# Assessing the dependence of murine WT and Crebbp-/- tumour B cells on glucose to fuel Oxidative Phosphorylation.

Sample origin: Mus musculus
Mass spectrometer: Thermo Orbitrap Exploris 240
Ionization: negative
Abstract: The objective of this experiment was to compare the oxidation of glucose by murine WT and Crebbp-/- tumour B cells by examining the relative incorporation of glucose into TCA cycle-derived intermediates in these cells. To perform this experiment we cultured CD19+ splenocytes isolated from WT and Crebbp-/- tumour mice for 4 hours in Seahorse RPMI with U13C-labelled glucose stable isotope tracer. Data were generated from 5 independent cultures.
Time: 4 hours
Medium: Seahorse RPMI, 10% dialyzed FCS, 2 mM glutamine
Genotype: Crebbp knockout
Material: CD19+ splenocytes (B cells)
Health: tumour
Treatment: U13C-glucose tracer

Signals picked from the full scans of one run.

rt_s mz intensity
900 397.859 2.3e5
900 556.806 1.5e5
900 495.834 1.5e5
900 462.849 1.4e5
900 503.824 1.3e5
900 523.820 1.3e5
900 396.861 1.2e5
900 548.817 1.2e5
900 515.831 1.2e5
900 662.771 1.1e5
900 389.870 1.0e5
900 568.813 9.9e4
900 715.753 9.6e4
900 452.852 9.5e4
900 505.834 8.8e4
900 588.794 8.7e4
900 120.972 8.4e4
900 670.755 7.1e4
900 482.829 6.6e4
900 419.867 6.4e4
900 373.885 6.3e4
900 323.883 6.0e4
900 386.880 5.8e4
900 429.847 4.9e4
900 620.784 4.6e4
900 726.747 4.4e4
900 439.862 4.3e4
900 840.697 4.2e4
901 101.024 4.7e5
901 609.788 1.3e5
901 449.843 9.3e4
901 641.776 8.5e4
901 621.796 8.5e4
901 629.784 8.4e4
901 630.784 7.2e4
901 768.735 7.1e4
901 577.803 7.0e4
901 333.899 6.9e4
901 821.718 6.7e4
901 735.748 6.7e4
901 800.726 6.2e4
901 355.873 6.0e4
901 399.870 5.5e4
901 485.838 5.3e4
901 661.772 5.3e4
901 727.760 4.8e4
901 366.884 4.0e4
901 841.714 3.9e4
901 418.857 3.8e4
902 694.757 9.6e4
902 558.817 7.4e4
902 538.820 7.3e4
902 682.766 6.9e4
902 752.078 6.2e4
902 747.740 5.9e4
902 773.402 5.6e4
902 765.408 5.4e4
902 714.753 5.3e4
902 664.781 5.1e4
902 874.699 3.6e4
902 696.774 1.5e5
902 576.802 8.1e4
902 822.720 6.0e4
902 787.399 5.8e4
902 644.785 5.3e4
902 591.803 5.2e4
902 611.799 4.9e4
902 673.766 4.8e4
902 608.790 3.8e4
903 91.022 5.4e5
903 708.771 7.1e4
903 725.108 4.9e4
903 836.054 3.9e4
904 89.024 5.7e5
904 81.046 4.9e5
904 838.724 1.1e5
904 730.087 6.2e4
904 655.790 5.5e4
904 176.998 4.0e4
905 711.433 1.7e5
905 682.124 6.9e4
905 681.434 5.2e4
906 165.058 1.1e5
906 730.785 8.5e4
906 761.254 7.4e4
907 877.707 4.2e5
907 686.276 2.6e5
907 860.381 1.8e5
907 788.088 1.7e5
907 162.955 1.7e5
907 717.445 1.6e5
907 719.095 1.5e5
907 795.416 1.3e5
907 188.933 6.6e4
908 204.970 3.6e5
908 895.368 1.9e5
908 774.749 1.6e5
908 792.742 1.5e5
908 440.885 1.5e5
908 754.751 1.4e5
908 830.737 1.0e5
908 816.416 7.9e4
908 817.732 6.7e4
908 203.987 5.3e4
909 122.970 3.0e5
909 102.990 2.2e5
909 124.040 1.6e5
909 185.112 6.3e4
909 720.765 6.0e4
909 150.962 4.3e4
910 789.404 5.5e5
910 162.956 3.2e5
910 190.944 3.2e5
910 568.833 2.8e5
910 739.259 2.8e5
910 897.702 2.1e5
910 758.779 1.8e5
910 181.009 1.8e5
910 246.898 1.5e5
910 315.902 1.3e5
910 814.235 9.6e4
910 135.045 8.3e4
910 352.862 8.0e4
910 844.077 7.4e4
911 242.948 4.6e5
911 666.281 3.6e5
911 334.883 3.0e5
911 719.263 2.9e5
911 431.868 2.7e5
911 685.789 2.7e5
911 760.094 2.5e5
911 727.779 2.1e5
911 136.983 2.1e5
911 82.975 1.8e5
911 168.962 1.7e5
911 648.118 1.7e5
911 732.427 1.6e5
911 655.289 1.6e5
911 782.076 1.6e5
911 811.761 1.5e5
911 200.957 1.4e5
911 99.006 1.3e5
911 164.978 1.3e5
911 515.850 1.3e5
911 227.948 1.2e5
911 747.788 1.2e5
911 183.984 1.2e5
911 602.307 1.2e5
911 84.991 1.2e5
911 73.726 1.1e5
911 838.391 1.1e5
911 334.879 1.1e5
911 692.781 1.0e5
911 674.781 1.0e5
911 773.433 9.7e4
911 100.004 9.5e4
911 473.859 8.9e4
911 76.198 7.1e4
911 163.994 7.0e4
911 622.317 6.3e4
912 652.789 5.8e5
912 844.719 5.5e5
912 601.806 5.4e5
912 270.942 4.8e5
912 767.413 4.8e5
912 758.753 4.4e5
912 613.298 4.4e5
912 310.935 4.3e5
912 749.761 3.6e5
912 560.316 3.5e5
912 873.378 3.4e5
912 400.850 2.9e5
912 182.989 2.9e5
912 416.899 2.7e5
912 633.294 2.3e5
912 716.788 2.2e5
912 387.878 2.2e5
912 769.770 2.1e5
912 293.920 1.9e5
912 303.909 1.9e5
912 803.070 1.7e5
912 790.072 1.6e5
912 454.352 1.5e5
912 739.428 1.5e5
912 864.717 1.5e5
912 335.398 1.4e5
912 661.451 1.3e5
912 286.891 1.3e5
912 719.429 1.3e5
912 253.927 1.2e5
912 348.912 1.1e5
912 359.891 1.1e5
912 747.089 1.1e5
912 454.876 1.1e5
912 736.797 9.6e4
912 74.962 9.6e4
912 708.271 9.5e4
912 522.863 8.9e4
912 182.923 8.9e4
912 203.086 8.9e4
912 644.298 8.5e4
912 268.934 8.5e4
912 168.973 8.4e4
912 224.999 7.7e4
912 697.108 7.3e4
912 91.971 6.7e4
912 171.960 6.2e4
912 343.896 5.6e4
912 717.779 5.4e4
913 825.227 2.4e5
913 833.744 2.1e5
913 705.796 1.6e5
913 792.240 1.6e5
913 420.864 1.6e5
913 344.877 1.6e5
913 374.890 1.6e5
913 663.806 1.4e5
913 354.892 1.3e5
913 825.393 1.2e5
913 86.043 1.2e5
913 362.891 9.6e4
913 332.901 9.4e4
913 732.760 9.1e4
913 668.785 8.9e4
913 73.976 8.5e4
913 97.041 7.6e4
913 438.865 6.5e4
913 134.973 5.9e4
913 110.216 5.5e4
913 586.817 5.1e4
913 82.085 5.1e4
914 295.405 5.6e5
914 838.056 4.7e5
914 162.964 3.8e5
914 643.797 3.7e5
914 813.734 3.5e5
914 124.002 3.0e5
914 389.877 2.7e5
914 580.312 2.6e5
914 767.748 2.4e5
914 100.002 2.4e5
914 789.738 2.4e5
914 124.972 2.2e5
914 772.245 2.2e5
914 190.955 2.2e5
914 91.637 1.9e5
914 482.871 1.8e5
914 526.841 1.8e5
914 226.928 1.7e5
914 610.824 1.6e5
914 462.868 1.6e5
914 82.974 1.5e5
914 100.218 1.5e5
914 83.725 1.5e5
914 282.940 1.3e5
914 73.726 1.2e5
914 768.082 1.2e5
914 74.991 9.8e4
914 408.883 9.4e4
914 402.883 8.4e4
914 527.330 8.3e4
914 399.884 7.8e4
914 246.981 7.8e4
914 418.866 7.6e4
914 162.931 7.4e4
914 196.936 7.1e4
914 250.940 6.4e4
914 228.939 4.5e5
914 228.925 4.5e5
914 707.770 4.2e5
914 696.777 3.6e5
914 440.886 3.4e5
914 356.904 3.3e5
914 724.773 2.8e5
914 167.961 2.6e5
914 674.797 2.5e5
914 621.815 2.2e5
914 704.107 2.2e5
914 154.994 2.1e5
914 852.719 1.9e5
914 537.832 1.9e5
914 186.972 1.9e5
914 873.712 1.8e5
914 187.955 1.7e5
914 632.806 1.7e5
914 71.011 1.6e5
914 800.770 1.4e5
914 702.791 1.3e5
914 682.124 1.3e5
914 296.919 1.3e5
914 838.724 1.3e5
914 694.806 1.2e5
914 652.815 1.1e5
914 801.427 1.0e5
914 220.966 8.6e4
914 495.841 8.6e4
914 165.973 7.6e4
914 836.749 7.0e4
914 851.403 7.0e4
915 376.907 3.3e5
915 115.001 3.1e5
915 746.755 2.9e5
915 123.971 2.8e5
915 579.824 2.6e5
915 817.397 2.4e5
915 683.774 2.3e5
915 866.716 2.3e5
915 122.971 2.1e5
915 294.915 1.9e5
915 256.927 1.8e5
915 810.070 1.8e5
915 730.785 1.7e5
915 845.223 1.7e5
915 315.402 1.6e5
915 548.829 1.5e5
915 816.082 1.5e5
915 822.752 1.5e5
915 689.452 1.5e5
915 71.014 1.4e5
915 845.392 1.3e5
915 823.410 1.0e5
915 70.311 8.2e4
915 761.254 7.8e4
915 158.944 7.5e4
915 228.884 6.8e4
916 860.047 4.5e5
916 116.929 3.6e5
916 162.965 3.4e5
916 752.767 2.8e5
916 855.725 2.5e5
916 719.096 2.0e5
916 739.759 1.7e5
916 738.112 1.6e5
916 180.926 1.4e5
916 266.929 1.2e5
916 250.037 8.7e4
916 789.779 7.2e4
916 417.975 7.1e4
916 168.057 6.5e4
916 150.963 4.5e4
916 110.072 4.4e4
917 732.091 3.8e5
917 780.762 2.4e5
917 825.060 2.1e5
917 710.118 1.5e5
917 754.417 1.4e5
917 725.107 1.3e5
917 400.851 1.3e5
917 704.441 1.0e5
918 264.908 8.1e4
918 788.423 6.6e4
918 140.966 4.2e4
919 684.108 1.5e5
919 676.112 1.3e5
919 874.046 7.2e4
919 217.066 5.8e4
919 94.066 5.8e4
919 352.894 5.8e4
919 760.427 5.6e4
919 886.726 5.1e4
920 81.046 5.4e5
920 74.025 2.1e5
920 860.715 1.0e5
920 817.732 8.1e4
920 858.042 6.4e4
920 716.756 5.6e4
921 719.430 8.0e4
921 99.009 7.2e4
921 773.403 4.6e4
921 808.394 3.5e4
922 878.209 1.0e5
922 515.831 4.7e4
923 696.778 1.8e5
923 830.050 9.9e4
923 737.416 9.3e4
923 688.764 8.5e4
923 808.060 7.4e4
923 505.835 7.1e4
924 693.761 2.4e5
924 832.713 1.6e5
924 609.790 1.0e5
924 724.085 9.6e4
924 822.721 9.4e4
924 885.694 8.6e4
924 865.372 8.2e4
924 759.407 8.0e4
924 376.866 6.6e4
924 576.802 6.6e4
924 735.749 5.9e4
924 757.749 5.9e4
924 548.817 5.2e4
924 538.820 4.9e4
924 651.783 4.8e4
924 788.732 4.7e4
924 434.843 4.4e4
924 555.807 3.9e4
925 620.784 3.2e5
925 673.766 2.9e5
925 726.748 2.6e5
925 640.779 2.0e5
